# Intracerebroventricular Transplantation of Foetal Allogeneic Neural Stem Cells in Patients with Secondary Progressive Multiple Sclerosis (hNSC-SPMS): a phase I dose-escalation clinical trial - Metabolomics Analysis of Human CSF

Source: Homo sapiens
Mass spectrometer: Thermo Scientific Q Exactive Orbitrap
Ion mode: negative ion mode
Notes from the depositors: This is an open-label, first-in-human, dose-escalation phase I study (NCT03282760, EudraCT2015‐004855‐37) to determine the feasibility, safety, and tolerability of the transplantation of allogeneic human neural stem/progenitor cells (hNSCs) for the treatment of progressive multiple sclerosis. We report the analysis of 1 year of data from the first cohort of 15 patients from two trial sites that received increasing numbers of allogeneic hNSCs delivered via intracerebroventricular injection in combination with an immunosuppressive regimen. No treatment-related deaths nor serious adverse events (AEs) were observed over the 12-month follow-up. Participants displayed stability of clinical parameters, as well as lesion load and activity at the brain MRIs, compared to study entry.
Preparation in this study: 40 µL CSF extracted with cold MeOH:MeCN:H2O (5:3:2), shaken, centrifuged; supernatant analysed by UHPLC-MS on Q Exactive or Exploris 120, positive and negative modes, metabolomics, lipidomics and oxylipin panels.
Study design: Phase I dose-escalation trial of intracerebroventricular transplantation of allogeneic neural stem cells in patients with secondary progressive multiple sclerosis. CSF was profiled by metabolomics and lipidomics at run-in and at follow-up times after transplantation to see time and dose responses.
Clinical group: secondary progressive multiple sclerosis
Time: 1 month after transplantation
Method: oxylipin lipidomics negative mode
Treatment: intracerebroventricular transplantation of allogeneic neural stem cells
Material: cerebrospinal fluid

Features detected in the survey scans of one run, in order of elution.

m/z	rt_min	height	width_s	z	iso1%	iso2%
253.0150	2.16	6.5e4	4	-	-	-
227.0156	2.16	5.9e4	4	-	-	-
254.9368	2.16	5.8e4	4	-	-	-
419.9775	2.16	5.5e4	3	-	-	-
355.0472	2.16	4.8e4	3	-	-	-
308.9305	2.16	4.5e4	3	-	-	-
307.9320	2.16	4.3e4	4	-	-	-
304.9328	2.16	3.8e4	4	-	-	-
499.9495	2.16	3.7e4	5	-	-	-
326.9255	2.16	2.9e4	5	-	-	-
313.1295	2.16	2.3e4	12	-	-	-
312.9344	2.16	2.3e4	2	-	-	-
421.9742	2.16	2.2e4	2	-	-	-
256.9336	2.16	2.0e4	2	-	-	-
357.1557	2.16	1.9e4	15	-	-	-
281.0100	2.17	1.4e5	4	-	-	-
247.9633	2.17	7.9e4	4	-	-	-
243.1238	2.17	7.2e4	12	-	-	-
310.9631	2.17	5.7e4	5	-	-	-
375.0535	2.17	5.0e4	3	-	-	-
223.9738	2.17	4.6e4	4	-	-	-
271.1191	2.17	3.4e4	30	-	-	-
216.1238	2.17	3.3e4	146	-	-	-
155.1068	2.17	3.2e4	22	-	-	-
289.9060	2.17	3.0e4	5	-	-	-
272.9738	2.17	2.0e4	4	-	-	-
327.1450	2.17	1.9e4	20	-	-	-
225.1129	2.17	3.6e4	21	-	-	-
307.9684	2.17	3.4e4	5	-	-	-
151.0391	2.17	2.3e4	49	-	-	-
121.0283	2.18	1.2e5	176	-	-	-
135.0441	2.18	7.3e4	151	-	-	-
301.9318	2.18	5.0e4	6	-	-	-
541.2659	2.18	4.1e4	3	-	-	-
148.9791	2.18	3.4e4	74	-	-	-
321.9999	2.18	2.8e4	6	-	-	-
285.1346	2.18	2.7e4	24	-	-	-
355.9875	2.19	7.7e4	6	-	-	-
311.9605	2.19	3.5e4	6	-	-	-
287.1508	2.19	2.1e4	23	-	-	-
137.0233	2.19	3.7e4	50	-	-	-
197.0816	2.19	2.6e4	34	-	-	-
125.0596	2.19	1.9e4	63	-	-	-
113.0595	2.19	1.9e4	15	-	-	-
118.9256	2.20	7.3e4	4	-	-	-
422.0711	2.20	2.5e4	2	-	-	-
283.1189	2.20	2.2e4	21	-	-	-
378.9187	2.20	1.9e4	20	-	-	-
211.0973	2.21	3.6e4	16	-	-	-
169.0862	2.21	3.4e4	58	-	-	-
185.0422	2.21	3.1e4	96	-	-	-
348.0337	2.21	2.4e4	2	-	-	-
185.0996	2.21	2.3e4	2	-	-	-
168.9885	2.22	2.7e4	17	-	-	-
275.1506	2.22	2.1e4	7	-	-	-
200.8805	2.22	2.1e4	83	-	-	-
168.1022	2.23	4.4e4	78	-	-	-
261.0152	2.23	3.4e4	2	-	-	-
299.1502	2.23	3.2e4	24	-	-	-
171.9461	2.23	2.3e4	50	-	-	-
141.0910	2.23	2.1e4	31	-	-	-
127.0389	2.23	3.6e4	19	-	-	-
149.0598	2.23	2.2e4	29	-	-	-
104.9525	2.23	2.1e4	46	-	-	-
282.1327	2.24	3.2e4	2	-	-	-
153.0058	2.24	3.1e4	3	-	-	-
495.2240	2.24	2.7e4	3	-	-	-
333.9633	2.24	2.3e4	34	-	-	-
213.1129	2.24	5.4e4	25	-	-	-
539.2501	2.24	4.8e4	3	-	-	-
511.1167	2.24	4.0e4	145	-	-	-
645.1309	2.24	2.9e4	92	-	-	-
552.1490	2.24	2.1e4	50	-	-	-
155.0452	2.24	2.1e4	6	-	-	-
279.0128	2.25	8.0e4	2	-	-	-
309.0142	2.25	5.6e4	2	-	-	-
168.0295	2.25	4.6e4	3	-	-	-
459.9991	2.25	3.5e4	2	-	-	-
365.9038	2.25	3.2e4	2	-	-	-
283.0865	2.25	3.1e4	3	-	-	-
333.9333	2.25	3.0e4	2	-	-	-
154.9952	2.25	2.6e4	53	-	-	-
335.9610	2.25	2.5e4	5	-	-	-
323.9617	2.25	2.4e4	2	-	-	-
229.0688	2.25	2.3e4	78	-	-	-
522.0834	2.25	2.2e4	41	-	-	-
277.0157	2.26	2.0e5	2	-	-	-
535.9969	2.26	2.0e5	2	1	40	25
242.0377	2.26	1.9e5	2	1	11	-
226.0065	2.26	1.7e5	3	-	-	-
329.9273	2.26	1.5e5	3	-	-	-
339.9560	2.26	1.5e5	3	-	-	-
243.0357	2.26	1.4e5	2	-	-	-
287.0447	2.26	1.4e5	3	-	-	-
227.0041	2.26	1.2e5	3	-	-	-
343.9620	2.26	9.8e4	2	-	-	-
291.0161	2.26	8.2e4	3	-	-	-
485.9778	2.26	7.9e4	2	-	-	-
118.9256	2.26	7.1e4	3	-	-	-
296.9588	2.26	6.9e4	3	-	-	-
331.9244	2.26	6.9e4	2	-	-	-
311.0029	2.26	6.5e4	3	-	-	-
340.9647	2.26	6.5e4	2	-	-	-
285.0035	2.26	4.4e4	3	-	-	-
331.0090	2.26	4.0e4	3	-	-	-
435.0824	2.26	4.0e4	145	-	-	-
297.9563	2.26	3.8e4	2	-	-	-
507.9597	2.26	3.5e4	2	-	-	-
298.9543	2.26	3.4e4	2	-	-	-
331.0711	2.26	3.4e4	2	-	-	-
125.0960	2.26	3.2e4	14	-	-	-
342.9643	2.26	3.2e4	2	-	-	-
324.9917	2.26	2.8e4	2	-	-	-
344.9607	2.26	2.7e4	1	-	-	-
278.0148	2.26	2.4e4	2	-	-	-
364.9461	2.26	2.3e4	2	-	-	-
367.9012	2.26	2.3e4	1	-	-	-
330.9359	2.26	2.2e4	1	-	-	-
102.9322	2.26	2.1e4	3	-	-	-
389.9389	2.26	2.0e4	1	-	-	-
270.2157	2.26	1.9e4	26	-	-	-
187.0969	2.26	2.3e5	16	1	12	-
182.9879	2.26	1.6e5	3	-	-	-
223.3754	2.26	1.2e5	3	-	-	-
222.6789	2.26	1.1e5	2	-	-	-
235.9443	2.26	7.1e4	59	-	-	-
216.8535	2.26	4.4e4	90	-	-	-
297.2438	2.26	3.6e4	141	-	-	-
171.0192	2.26	3.3e4	147	-	-	-
273.1351	2.26	3.3e4	41	-	-	-
161.0123	2.26	3.2e4	86	-	-	-
329.1610	2.26	2.8e4	21	-	-	-
236.9121	2.26	2.7e4	60	-	-	-
225.9152	2.26	2.4e4	54	-	-	-
732.1776	2.26	2.2e4	86	-	-	-
209.0789	2.27	5.7e4	13	-	-	-
269.1397	2.27	2.8e4	15	-	-	-
232.9883	2.27	2.6e4	71	-	-	-
745.1391	2.27	2.2e4	48	-	-	-
263.0087	2.27	2.2e4	40	-	-	-
222.6841	2.27	4.9e4	3	-	-	-
257.1033	2.27	4.4e4	23	-	-	-
239.4450	2.27	2.2e4	10	-	-	-
117.0589	2.27	2.1e4	5	-	-	-
114.0741	2.27	2.0e4	5	-	-	-
118.9255	2.28	6.2e4	2	-	-	-
183.1020	2.28	3.7e4	42	-	-	-
150.0009	2.28	3.4e4	3	-	-	-
164.9303	2.28	2.3e4	35	-	-	-
122.0346	2.28	2.2e4	18	-	-	-
200.8583	2.28	2.0e4	79	-	-	-
233.9124	2.28	1.9e4	45	-	-	-
382.0681	2.29	2.2e5	2	1	16	-
229.9964	2.29	1.6e5	2	-	-	-
239.0899	2.29	5.0e4	9	-	-	-
156.9983	2.29	3.2e4	95	-	-	-
450.0556	2.29	3.1e4	2	-	-	-
339.9196	2.29	2.9e4	72	-	-	-
209.0940	2.29	2.6e4	7	-	-	-
156.9585	2.29	1.9e4	9	-	-	-
245.1395	2.29	3.8e4	14	-	-	-
153.0912	2.30	3.8e4	16	-	-	-
204.9661	2.31	2.5e4	87	-	-	-
283.1554	2.31	2.2e4	21	-	-	-
501.0874	2.31	1.9e4	14	-	-	-
551.1482	2.31	4.8e4	90	-	-	-
572.1124	2.31	2.9e4	88	-	-	-
297.0752	2.32	2.4e5	3	1	11	38
364.0217	2.32	8.1e4	3	-	-	-
150.9877	2.32	7.2e4	3	-	-	-
406.0211	2.32	7.2e4	3	-	-	-
361.0236	2.32	6.2e4	3	-	-	-
506.0370	2.32	6.1e4	3	-	-	-
259.0828	2.32	5.3e4	6	-	-	-
351.1305	2.32	4.3e4	3	-	-	-
341.0648	2.32	4.2e4	3	-	-	-
323.0543	2.32	4.0e4	3	-	-	-
329.0735	2.32	3.3e4	3	-	-	-
576.1164	2.32	3.2e4	2	-	-	-
243.0879	2.32	2.7e4	3	-	-	-
192.0660	2.32	2.6e4	2	-	-	-
432.0091	2.32	2.0e4	2	-	-	-
230.9135	2.32	2.0e4	63	-	-	-
313.1661	2.32	2.0e4	33	-	-	-
405.1921	2.33	5.6e4	2	-	-	-
363.0239	2.33	3.7e4	3	-	-	-
329.1762	2.33	3.5e4	2	-	-	-
260.6568	2.33	3.0e4	3	-	-	-
302.0053	2.33	2.9e4	5	-	-	-
255.1242	2.33	2.9e4	32	-	-	-
282.9950	2.33	2.6e4	5	-	-	-
365.0191	2.33	2.3e4	2	-	-	-
395.9920	2.33	2.1e4	3	-	-	-
301.0059	2.33	1.3e5	4	-	-	-
301.0234	2.33	7.2e4	4	-	-	-
303.1453	2.33	3.2e4	6	-	-	-
305.0885	2.33	3.1e4	5	-	-	-
353.0138	2.33	3.1e4	2	-	-	-
261.5378	2.33	3.1e4	3	-	-	-
371.1712	2.33	2.1e4	2	-	-	-
